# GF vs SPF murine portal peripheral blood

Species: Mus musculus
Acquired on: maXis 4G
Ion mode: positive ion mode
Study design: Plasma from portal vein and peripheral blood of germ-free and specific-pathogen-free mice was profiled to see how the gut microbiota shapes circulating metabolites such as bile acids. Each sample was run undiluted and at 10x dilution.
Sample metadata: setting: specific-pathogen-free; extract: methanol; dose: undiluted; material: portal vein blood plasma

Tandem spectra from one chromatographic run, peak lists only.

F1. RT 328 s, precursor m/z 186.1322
75.0275:16 84.9603:9 105.9353:9 121.0714:10 127.0956:15 145.1050:26 145.9333:7 163.1154:100 181.1258:12 186.1324:14

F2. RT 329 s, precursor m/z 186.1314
75.0266:8 77.0065:7 89.0416:8 93.0369:12 107.0472:10 127.0946:18 135.0838:8 145.1027:16 163.1148:100 181.1266:33

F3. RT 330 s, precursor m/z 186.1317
77.0056:9 97.0471:11 116.9535:7 127.0928:17 132.9628:11 145.1044:25 163.1151:100 165.0264:8 181.1278:22 186.1335:10

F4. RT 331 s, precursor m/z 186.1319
75.0266:5 89.0428:5 109.0675:5 127.0946:26 145.1049:34 163.1161:100 163.9406:7 164.1200:11 181.1255:26 186.1349:24

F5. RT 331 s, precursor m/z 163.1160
107.0178:53 115.0546:60 132.9809:54 137.0598:57 137.9848:47 139.9815:76 145.0692:73 149.0682:93 151.1099:46 160.0731:100

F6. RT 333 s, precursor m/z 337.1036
100.9924:14 139.0376:9 182.0854:9 213.0056:9 272.9767:9 276.1441:9 279.0824:9 330.9029:10 332.2971:10 337.1053:100

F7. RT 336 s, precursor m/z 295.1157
123.0416:12 131.0948:9 133.0232:6 163.9688:7 225.0421:10 259.0924:9 272.8973:7 275.0255:7 285.0364:8 295.1158:100

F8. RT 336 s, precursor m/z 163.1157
93.0372:50 111.0269:47 124.0209:35 137.0541:100 139.0047:39 140.0583:40 141.0340:41 148.0741:41 152.9861:47 160.0741:41

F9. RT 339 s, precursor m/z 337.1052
98.9862:15 121.0693:18 178.9104:17 199.0616:21 218.8707:19 230.9744:20 265.1312:15 302.9169:19 308.9447:16 337.1100:100

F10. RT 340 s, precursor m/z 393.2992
149.0956:20 188.0689:21 200.9762:18 217.0754:20 220.9341:31 244.9039:20 256.0068:26 291.1116:18 296.0324:20 393.2976:100

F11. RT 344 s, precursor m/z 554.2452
177.1182:4 184.0724:7 375.2513:4 454.1655:4 500.2137:24 501.2232:6 518.2222:11 537.2396:5 538.2834:5 554.2465:100

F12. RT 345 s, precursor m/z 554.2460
123.9544:6 133.0860:11 436.9790:6 500.2064:18 501.2224:11 518.2178:13 536.2278:14 538.2730:8 552.2972:7 554.2457:100

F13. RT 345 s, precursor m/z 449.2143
155.0826:13 159.0343:11 183.9336:12 191.0542:11 225.1006:11 234.9113:15 336.3677:18 351.1239:11 395.1358:16 449.2161:100

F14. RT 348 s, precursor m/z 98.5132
87.0047:100

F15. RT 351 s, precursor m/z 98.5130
78.0011:9 82.9965:8 87.0048:100 88.0062:9 95.0160:7 96.0096:33

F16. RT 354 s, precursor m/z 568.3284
104.1081:70 181.0746:18 184.0737:56 185.0785:30 201.0120:19 287.0857:22 314.8689:21 327.0869:20 380.1606:18 568.3253:100

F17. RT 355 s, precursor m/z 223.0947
121.1048:4 149.0129:4 160.9660:4 181.1193:5 182.9987:16 194.0711:4 197.1475:5 201.0135:16 219.0174:20 223.0955:100

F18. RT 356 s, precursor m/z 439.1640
164.9866:39 182.9962:39 201.0080:49 219.0128:12 239.0602:25 257.0706:38 258.0647:9 275.0776:84 339.1198:11 439.1663:100

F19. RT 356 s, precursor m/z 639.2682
164.9864:10 182.9972:14 201.0056:8 239.0587:13 257.0701:20 275.0804:33 439.1167:7 439.1641:100 440.1696:16 457.1757:22

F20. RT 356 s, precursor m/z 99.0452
81.0349:23 87.0044:15 96.0096:35 99.0454:100

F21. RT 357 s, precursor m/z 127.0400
77.0147:9 81.0329:16 81.0721:6 84.9605:16 99.0446:100 100.0449:5 105.0314:9 110.0398:9 110.9741:15 127.0406:18

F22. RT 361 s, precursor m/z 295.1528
83.0231:16 105.0684:10 123.0374:11 140.9978:9 143.0370:13 152.0620:11 174.9547:10 241.9350:9 262.1512:9 295.1490:100

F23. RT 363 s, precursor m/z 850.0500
248.9222:5 357.9668:5 359.9471:5 451.9609:6 481.9400:6 675.9828:13 714.6761:5 807.9979:100 809.0126:29 850.0559:10

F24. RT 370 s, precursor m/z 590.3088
101.0615:8 104.1067:19 124.9998:15 133.0901:9 137.0922:10 184.0742:100 372.0064:9 452.9817:9 576.6503:9 590.3076:61

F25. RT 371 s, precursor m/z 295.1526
129.0679:10 132.0056:11 134.9953:11 155.0399:11 199.0891:16 207.0869:13 227.0895:10 236.9368:10 252.2799:10 295.1520:100

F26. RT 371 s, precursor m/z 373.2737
129.0582:31 147.0657:13 159.1192:24 161.1351:12 181.1254:12 199.1493:12 337.2568:16 355.2634:100 356.2693:13 373.2716:51

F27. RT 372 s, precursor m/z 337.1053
85.1015:10 147.1125:11 230.1026:11 235.1045:14 258.0475:13 267.0771:11 293.0907:12 295.1503:10 321.2247:10 337.1034:100

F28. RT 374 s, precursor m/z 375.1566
213.1010:16 259.1091:15 271.1061:12 272.1127:15 273.1242:12 274.1246:10 287.1387:18 332.1361:12 347.1584:51 375.1577:100

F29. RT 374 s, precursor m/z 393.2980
135.1233:11 149.1386:11 210.0702:13 238.9676:11 275.9658:13 284.0074:14 355.2602:16 369.1026:12 391.2129:15 393.2967:100

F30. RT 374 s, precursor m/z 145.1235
83.0869:4 85.0658:8 103.0770:7 103.9576:13 115.0783:4 117.0942:5 121.9671:94 123.9629:4 131.9634:19 145.1236:100
